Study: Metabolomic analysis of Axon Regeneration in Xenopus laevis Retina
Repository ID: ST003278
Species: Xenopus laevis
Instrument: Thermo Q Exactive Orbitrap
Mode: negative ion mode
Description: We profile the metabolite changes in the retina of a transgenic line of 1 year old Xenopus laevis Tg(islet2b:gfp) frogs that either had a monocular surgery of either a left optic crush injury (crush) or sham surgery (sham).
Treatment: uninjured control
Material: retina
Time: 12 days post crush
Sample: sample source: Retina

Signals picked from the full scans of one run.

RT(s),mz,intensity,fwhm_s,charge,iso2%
775,257.8192,1.2e4,4,-,-
775,255.8221,1.2e4,4,-,-
775,96.9863,9.2e3,6,-,-
775,130.9556,3.5e3,6,-,-
777,212.9787,5.5e4,12,-,-
777,200.1188,3.2e4,9,-,-
777,144.9908,1.9e4,16,-,-
777,182.9879,1.5e4,8,-,-
777,250.1116,1.3e4,45,-,-
777,128.9319,1.1e4,18,-,-
777,287.0844,1.0e4,52,-,-
777,110.9988,5.1e3,27,-,-
777,155.8647,4.9e3,37,-,-
777,209.0612,4.9e3,22,-,-
777,187.1064,4.7e3,45,-,-
777,252.1086,4.1e3,28,-,-
777,168.9118,3.8e3,46,-,-
777,174.8388,3.5e3,37,-,-
779,134.8936,5.2e4,9,-,-
779,153.8676,7.8e3,26,-,-
780,160.8410,4.0e4,12,-,-
781,134.8650,6.5e4,4,-,-
781,136.8620,4.3e4,4,-,-
781,214.1345,4.2e4,10,-,-
781,219.8549,3.7e4,4,-,-
781,221.8520,3.5e4,4,-,-
781,207.8363,2.7e4,4,-,-
781,127.0002,2.5e4,4,-,-
781,180.9724,2.4e4,8,-,-
781,205.8392,2.4e4,4,-,-
781,257.8192,2.3e4,4,-,-
781,255.8221,2.1e4,4,-,-
781,136.8609,2.0e4,4,-,-
781,381.1602,1.9e4,39,-,-
781,128.9585,1.8e4,4,-,-
781,172.0910,1.3e4,45,-,-
781,223.8491,1.2e4,4,-,-
781,172.0832,1.1e4,14,-,-
781,105.9592,7.0e3,9,-,-
781,177.8441,5.9e3,4,-,-
781,224.0771,4.3e3,24,-,-
781,172.8417,4.3e3,9,-,-
781,172.0932,3.6e3,5,-,-
781,192.0507,3.0e3,25,-,-
784,178.9766,1.3e4,9,-,-
784,172.0840,1.3e4,9,-,-
784,153.9912,5.9e3,27,-,-
784,150.8883,5.1e3,9,-,-
784,110.9988,4.5e3,9,-,-
784,208.9874,2.9e3,53,-,-
785,158.8459,6.5e4,8,-,-
785,193.8150,5.6e4,13,-,-
785,158.9902,5.1e4,12,-,-
785,257.8193,4.8e4,4,-,-
785,205.8392,4.0e4,4,-,-
785,207.8363,3.8e4,4,-,-
785,186.1030,3.3e4,6,-,-
785,200.1188,2.9e4,6,-,-
785,127.0002,2.6e4,4,-,-
785,136.8610,2.6e4,4,-,-
785,123.9010,2.4e4,8,-,-
785,128.9585,2.3e4,4,-,-
785,223.8492,2.0e4,4,-,-
785,119.0339,2.0e4,4,-,-
785,182.9879,1.6e4,7,-,-
785,194.9881,1.5e4,19,-,-
785,148.0064,1.3e4,52,-,-
785,209.8334,1.3e4,5,-,-
785,236.0958,1.2e4,23,-,-
785,129.9748,1.1e4,6,-,-
785,177.8441,1.1e4,8,-,-
785,203.7986,8.6e3,4,-,-
785,221.8003,8.6e3,6,-,-
785,206.0124,8.5e3,65,-,-
785,179.8412,8.1e3,9,-,-
785,156.0558,7.7e3,13,-,-
785,135.0748,5.7e3,4,-,-
785,129.0547,5.3e3,4,-,-
785,116.9274,5.0e3,18,-,-
785,382.1635,4.8e3,27,-,-
785,270.0653,4.3e3,5,-,-
785,157.8620,4.3e3,12,-,-
785,218.8169,3.7e3,12,-,-
785,114.0162,3.2e3,14,-,-
787,134.8936,4.8e4,4,-,-
787,136.8907,1.5e4,14,-,-
787,144.9225,1.3e4,23,-,-
787,135.8937,5.2e3,21,-,-
787,115.9195,4.4e3,17,-,-
788,102.9556,5.8e3,8,-,-
788,150.8880,5.5e3,6,-,-
789,219.8551,5.7e4,4,-,-
789,221.8522,5.4e4,4,-,-
789,136.8621,4.5e4,5,-,-
789,255.8222,4.0e4,9,-,-
789,257.8193,3.7e4,8,-,-
789,193.8150,3.6e4,4,-,-
789,207.8363,2.9e4,8,-,-
789,205.8392,2.9e4,8,-,-
789,119.0339,2.6e4,5,-,-
789,127.0002,2.5e4,7,-,-
789,223.8493,1.7e4,4,-,-
789,136.8609,1.3e4,8,-,-
789,129.9748,1.0e4,5,-,-
789,209.8334,9.7e3,7,-,-
789,146.9650,5.8e3,9,-,-
789,238.9316,4.0e3,9,-,-
790,180.9724,2.3e4,5,-,-
790,248.9605,1.3e4,6,-,-
791,134.8638,5.6e4,4,-,-
791,193.8150,2.1e4,5,-,-
793,82.9528,4.8e4,3,-,-
793,105.0181,3.5e4,4,-,-
793,187.8604,2.2e4,3,-,-
793,94.9238,3.6e3,7,-,-
797,134.8936,4.8e3,5,-,-
800,201.8015,6.5e4,6,-,-
800,82.9528,5.5e4,4,-,-
800,255.8222,4.9e4,4,-,-
800,257.8192,4.7e4,8,-,-
800,134.8649,4.4e4,7,-,-
800,105.0181,4.0e4,4,-,-
800,80.9736,3.7e4,4,-,-
800,207.8363,2.8e4,5,-,-
800,205.8392,2.8e4,5,-,-
800,136.8621,2.8e4,7,-,-
800,158.8459,2.6e4,6,-,-
800,187.8604,2.4e4,5,-,-
800,221.8521,2.2e4,5,-,-
800,219.8550,2.0e4,5,-,-
800,180.9724,2.0e4,5,-,-
800,119.0339,1.5e4,4,-,-
800,82.9706,1.5e4,5,-,-
800,189.8575,1.4e4,8,-,-
800,166.8324,1.3e4,6,-,-
800,102.9556,1.1e4,4,-,-
800,128.9585,1.0e4,5,-,-
800,248.9604,9.7e3,7,-,-
800,437.6875,9.1e3,12,-,-
800,223.8492,7.5e3,6,-,-
800,92.9268,7.1e3,5,-,-
800,209.8333,6.7e3,7,-,-
800,194.9881,5.2e3,7,-,-
800,94.9238,4.6e3,5,-,-
802,134.8639,6.6e4,5,-,-
802,193.8150,2.9e4,5,-,-
802,439.6843,1.6e4,10,-,-
802,259.8163,1.6e4,10,-,-
802,127.0002,1.5e4,6,-,-
802,136.8609,1.1e4,7,-,-
802,443.6783,1.0e4,10,-,-
802,262.9762,5.7e3,6,-,-
802,138.8591,3.9e3,7,-,-
803,441.6814,1.8e4,7,-,-
803,155.8732,1.0e4,6,-,-
803,123.9010,9.5e3,8,-,-
803,129.9747,6.8e3,7,-,-
803,140.9118,4.4e3,9,-,-
805,132.8668,5.5e4,3,-,-
805,134.8936,7.2e3,5,-,-
809,82.9528,6.4e4,3,-,-
809,80.9736,6.0e4,3,-,-
809,134.8638,3.2e4,3,-,-
809,82.9706,2.6e4,4,-,-
809,119.0338,2.1e4,4,-,-
809,92.0058,1.9e4,4,-,-
809,180.9724,1.8e4,4,-,-
809,221.8521,1.7e4,4,-,-
809,219.8550,1.6e4,4,-,-
809,107.9927,8.8e3,4,-,-
809,93.0067,7.0e3,6,-,-
812,104.9527,4.9e3,16,-,-
813,257.8192,5.0e4,3,-,-
813,256.0495,4.8e4,7,1,32
813,255.8221,4.4e4,8,-,-
813,193.8150,3.8e4,6,-,-
813,218.0931,3.7e4,4,1,-
813,136.8621,3.2e4,7,-,-
813,84.9499,3.2e4,4,-,-
813,219.8550,3.0e4,4,-,-
813,119.0338,3.0e4,4,-,-
813,221.8520,2.9e4,4,-,-
813,205.8392,2.8e4,6,-,-
813,92.0058,2.0e4,4,-,-
813,102.9556,1.8e4,4,-,-
813,441.6811,1.8e4,3,-,-
813,128.9585,1.7e4,7,-,-
813,259.8163,1.6e4,4,-,-
813,439.6843,1.6e4,5,-,-
813,92.9268,1.4e4,5,-,-
813,381.1602,1.1e4,4,1,20
813,443.6783,1.1e4,5,-,-
813,136.8609,1.1e4,8,-,-
813,129.9747,1.1e4,6,-,-
813,155.8732,1.0e4,8,-,-
813,286.0810,9.9e3,7,-,-
813,209.8333,9.0e3,8,-,-
813,94.9238,8.7e3,5,-,-
813,187.8603,8.5e3,10,-,-
813,159.8443,8.3e3,6,-,-
813,223.8491,8.1e3,8,-,-
813,194.9881,7.8e3,6,-,-
813,262.9761,7.2e3,4,-,-
813,93.0066,6.8e3,4,-,-
813,94.9893,6.8e3,4,-,-
813,170.9434,6.4e3,13,-,-
813,469.7125,6.2e3,10,-,-
813,162.8415,6.1e3,6,-,-
813,421.2268,6.1e3,10,-,-
813,214.1346,5.9e3,9,-,-
813,203.7986,5.6e3,8,-,-
813,140.9118,5.2e3,8,-,-
813,238.9316,5.1e3,8,-,-
813,116.0028,4.8e3,6,-,-
813,467.7157,4.6e3,10,-,-
813,445.6753,4.2e3,8,-,-
813,142.9088,4.2e3,8,-,-
813,157.8716,4.1e3,8,-,-
813,125.8980,4.1e3,9,-,-
813,413.6501,3.4e3,12,-,-
813,179.8412,3.3e3,9,-,-
813,157.8701,3.2e3,9,-,-
813,264.9345,3.2e3,10,-,-
813,89.0231,3.1e3,14,-,-
813,182.9879,3.1e3,9,-,-
815,148.0064,5.4e3,6,-,-
816,134.8650,4.4e4,3,-,-
816,207.8363,2.7e4,7,-,-
816,173.0906,2.6e4,9,-,-
816,127.0002,2.1e4,7,-,-
816,158.8459,2.1e4,4,-,-
816,123.9010,1.5e4,6,-,-
816,161.8415,1.3e4,5,-,-
816,248.9604,1.3e4,7,-,-
816,166.8324,1.2e4,14,-,-
816,119.9459,7.4e3,8,-,-
816,125.8992,5.8e3,8,-,-
816,184.8859,5.2e3,7,-,-
816,316.9479,5.2e3,8,-,-
816,330.9638,4.9e3,10,-,-
816,113.9878,4.9e3,6,-,-
816,138.8591,4.9e3,7,-,-
816,118.9296,3.7e3,10,-,-
816,236.0868,3.5e3,8,-,-
816,200.1188,3.5e3,5,-,-
816,169.8732,3.3e3,7,-,-
819,105.0181,5.8e4,4,-,-
819,132.8668,3.2e4,3,-,-
824,132.8667,2.6e4,7,-,-
829,102.9555,5.9e3,5,-,-
830,123.9010,2.0e4,7,-,-
830,136.8609,1.7e4,6,-,-
830,128.9584,1.6e4,4,-,-
830,129.9747,1.4e4,3,-,-
830,155.8733,1.4e4,5,-,-
830,134.8936,1.3e4,4,-,-
830,140.9118,8.0e3,5,-,-
830,116.9274,7.3e3,5,-,-
830,186.1030,6.1e3,6,-,-
830,142.9089,5.7e3,7,-,-
830,200.1188,5.6e3,7,-,-
830,125.8980,5.3e3,19,-,-
830,177.8441,5.0e3,7,-,-
830,121.9429,4.9e3,7,-,-
830,169.8328,4.7e3,8,-,-
830,311.1689,4.5e3,12,-,-
830,173.0843,3.8e3,17,-,-
830,280.0702,3.2e3,6,-,-
831,134.8650,6.2e4,4,-,-
831,257.8193,5.9e4,4,-,-
831,255.8221,5.5e4,4,-,-
831,136.8621,4.6e4,4,-,-
831,256.0495,4.5e4,5,1,33
831,210.0613,3.6e4,7,-,-
831,193.8150,3.5e4,4,-,-
831,180.9724,3.4e4,4,-,-
831,218.0932,3.2e4,5,1,-
831,221.8521,3.1e4,4,-,-
831,127.0002,2.8e4,4,-,-
831,219.8550,2.8e4,4,-,-
831,205.8392,2.8e4,5,-,-
831,82.9706,2.7e4,6,-,-
831,207.8363,2.6e4,4,-,-
831,119.0339,2.5e4,4,-,-
831,441.6814,2.2e4,6,-,-
831,439.6843,2.2e4,6,-,-
831,248.9604,1.9e4,6,-,-
831,259.8163,1.8e4,8,-,-
831,158.8458,1.4e4,4,-,-
831,161.8415,1.3e4,6,-,-
831,421.2270,1.3e4,4,-,-
831,119.9459,1.2e4,4,-,-
831,146.9650,1.1e4,5,-,-
831,443.6784,1.1e4,6,-,-
831,209.0676,1.1e4,6,-,-
831,223.8492,1.0e4,5,-,-
831,262.9763,9.3e3,5,-,-
831,159.8443,9.0e3,7,-,-
831,381.1602,8.9e3,6,-,-
831,437.6876,8.6e3,6,-,-
831,194.9882,8.2e3,6,-,-
831,209.8334,8.1e3,5,-,-
831,163.8385,7.8e3,9,-,-
831,170.9434,7.6e3,6,-,-
831,148.0064,7.5e3,6,-,-
831,166.8324,7.3e3,9,-,-
831,203.7986,6.5e3,8,-,-
831,107.9926,6.4e3,6,-,-
831,187.8604,5.9e3,8,-,-
831,316.9481,5.9e3,5,-,-
831,238.9315,5.5e3,6,-,-
831,118.9297,5.2e3,15,-,-
831,214.1345,5.2e3,6,-,-
831,330.9637,4.8e3,7,-,-
831,325.1845,4.4e3,8,-,-
831,152.8828,4.0e3,15,-,-
831,258.8191,3.9e3,18,-,-
831,124.0063,3.7e3,5,-,-
831,189.9310,3.5e3,8,-,-
831,172.8671,3.3e3,6,-,-
832,84.9499,3.0e4,6,-,-
832,92.9268,1.7e4,4,-,-
832,94.9238,1.1e4,5,-,-
832,411.6531,4.7e3,8,-,-
832,413.6498,4.5e3,6,-,-
832,89.0231,3.4e3,4,-,-
837,134.8638,6.0e4,6,-,-
837,164.8355,3.7e4,10,-,-
838,257.8192,5.5e4,6,-,-
838,207.8362,3.1e4,6,-,-
838,205.8391,3.1e4,6,-,-
838,221.8520,2.8e4,6,-,-
838,219.8549,2.6e4,5,-,-
838,128.9585,1.6e4,5,-,-
838,209.8333,1.1e4,6,-,-
838,437.6874,7.7e3,13,-,-
838,155.8732,7.5e3,7,-,-
838,107.9926,7.4e3,4,-,-
838,469.7125,6.0e3,13,-,-
838,262.9762,5.5e3,6,-,-
838,467.7154,4.6e3,15,-,-
838,250.1116,4.0e3,15,-,-
838,471.7096,3.2e3,19,-,-
840,82.9706,5.5e4,4,-,-
840,255.8220,5.3e4,6,-,-
840,134.8650,4.6e4,6,-,-
840,84.9499,4.1e4,6,-,-
840,136.8620,3.0e4,6,-,-
840,102.9556,2.9e4,4,-,-
840,119.0338,2.3e4,6,-,-
840,441.6813,2.2e4,12,-,-
840,92.9267,2.2e4,6,-,-
840,94.9238,1.5e4,8,-,-
840,94.9893,1.4e4,6,-,-
840,248.9604,1.4e4,6,-,-
840,200.8049,9.6e3,6,-,-
840,170.8700,7.9e3,7,-,-
840,187.8603,7.9e3,4,-,-
840,125.8992,7.6e3,19,-,-
840,189.8574,6.9e3,7,-,-
840,445.6754,5.8e3,16,-,-
840,256.8218,4.3e3,10,-,-
840,169.8731,4.0e3,8,-,-
840,137.0081,4.0e3,23,-,-
840,124.0063,3.7e3,15,-,-
840,222.0799,3.1e3,12,-,-
844,180.9724,2.0e4,4,-,-
844,127.0002,1.3e4,3,-,-
844,248.9604,1.0e4,4,-,-
844,129.9747,8.5e3,3,-,-
844,155.8732,5.7e3,5,-,-
844,146.9650,5.1e3,4,-,-
844,194.9881,4.3e3,5,-,-
844,190.8940,4.1e3,19,-,-
846,105.0181,5.5e4,4,-,-
846,257.8192,4.8e4,4,-,-
846,255.8221,4.2e4,4,-,-
846,134.8638,4.2e4,4,-,-
846,219.8549,2.7e4,4,-,-
846,221.8520,2.5e4,4,-,-
846,102.9556,1.6e4,4,-,-
846,92.0058,1.5e4,4,-,-
846,123.9009,1.2e4,4,-,-
846,119.0338,1.1e4,4,-,-
846,158.8458,9.8e3,4,-,-
846,223.8491,8.9e3,4,-,-
846,187.8603,4.4e3,4,-,-
854,134.8936,1.5e4,7,-,-
855,102.9556,1.7e4,6,-,-
856,164.8353,6.5e4,4,-,-
856,221.8521,6.2e4,4,-,-
856,219.8550,6.1e4,4,-,-
856,210.0613,6.0e4,6,-,-
856,193.8150,6.0e4,5,-,-
856,205.8392,5.6e4,4,-,-
856,207.8363,5.5e4,4,-,-
856,256.0495,5.3e4,6,1,-
856,136.8621,5.0e4,5,-,-
856,218.0932,4.9e4,6,-,-
856,82.9706,4.7e4,7,-,-
